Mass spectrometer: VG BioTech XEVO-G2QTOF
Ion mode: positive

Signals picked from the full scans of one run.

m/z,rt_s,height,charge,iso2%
721.460,705,1.5e2,-,-
122.920,705,1.4e2,-,-
349.175,705,3.9e2,-,-
351.196,705,3.6e2,-,-
187.126,705,2.6e2,-,-
383.183,705,2.0e2,-,-
701.391,705,1.6e2,-,-
153.137,706,4.6e2,-,-
365.168,706,4.6e2,-,-
545.390,706,2.2e2,-,-
527.234,706,1.8e2,-,-
413.180,706,1.6e2,-,-
231.097,706,3.4e2,-,-
637.397,706,3.3e2,-,-
637.423,706,3.0e2,-,-
422.305,706,2.5e2,-,-
234.962,706,2.2e2,-,-
526.214,706,2.2e2,1,-
501.351,706,2.1e2,-,-
143.128,706,1.6e2,-,-
354.416,707,2.9e2,-,-
182.189,707,2.9e2,-,-
590.416,707,2.2e2,-,-
399.203,707,2.0e2,-,-
349.192,707,1.7e2,-,-
114.090,707,1.6e2,-,-
565.146,707,1.6e2,-,-
235.186,707,1.3e2,-,-
60.045,707,1.3e2,-,-
254.156,707,2.8e2,-,-
284.331,707,2.0e2,-,-
353.203,708,3.3e2,-,-
86.082,708,1.9e2,-,-
189.051,708,1.2e2,-,-
240.160,708,1.9e2,-,-
153.133,708,1.8e2,-,-
191.956,708,1.8e2,-,-
242.281,708,1.6e2,-,-
437.298,708,1.3e2,-,-
381.170,711,2.6e2,-,-
189.963,711,2.1e2,-,-
275.120,711,2.0e2,-,-
721.484,711,1.8e2,-,-
507.204,711,1.8e2,-,-
352.200,711,1.2e2,-,-
136.020,711,3.2e2,-,-
191.960,711,2.7e2,-,-
236.140,711,2.7e2,-,-
365.177,711,2.3e2,-,-
129.066,711,2.0e2,-,-
565.152,711,1.8e2,-,-
231.092,711,1.8e2,-,-
897.589,711,1.7e2,-,-
247.115,711,1.4e2,-,-
122.924,712,2.3e2,-,-
231.103,712,2.1e2,-,-
814.517,712,3.4e2,-,-
367.181,712,2.8e2,-,-
747.424,712,1.7e2,-,-
383.186,712,1.6e2,-,-
334.054,712,1.4e2,-,-
707.375,713,2.1e2,-,-
100.076,713,1.7e2,-,-
236.957,713,1.6e2,-,-
251.192,713,1.4e2,-,-
787.437,713,3.0e2,-,-
254.148,713,2.3e2,-,-
526.238,713,2.1e2,-,-
765.531,713,1.3e2,-,-
139.913,714,1.8e2,-,-
815.478,714,1.5e2,-,-
228.194,714,1.8e2,-,-
837.517,714,1.6e2,-,-
337.214,715,1.3e2,-,-
354.413,716,3.2e2,-,-
353.204,716,3.0e2,-,-
515.851,716,1.7e2,-,-
231.107,716,1.5e2,-,-
411.212,716,1.3e2,-,-
242.278,716,2.1e2,-,-
507.231,716,1.4e2,-,-
170.095,717,1.9e2,-,-
367.173,717,1.7e2,-,-
471.278,717,1.5e2,-,-
365.155,717,1.5e2,-,-
970.645,719,3.3e2,-,-
399.197,719,3.3e2,-,-
925.590,719,2.2e2,-,-
482.295,719,3.4e2,1,-
969.631,719,2.8e2,-,-
505.316,719,2.3e2,-,-
969.661,720,4.2e2,-,-
236.963,720,3.5e2,-,-
365.172,720,3.4e2,-,-
493.843,720,2.6e2,-,-
273.112,720,1.9e2,-,-
527.328,720,1.8e2,-,-
381.157,720,1.4e2,-,-
234.959,720,2.3e2,-,-
860.672,720,2.0e2,-,-
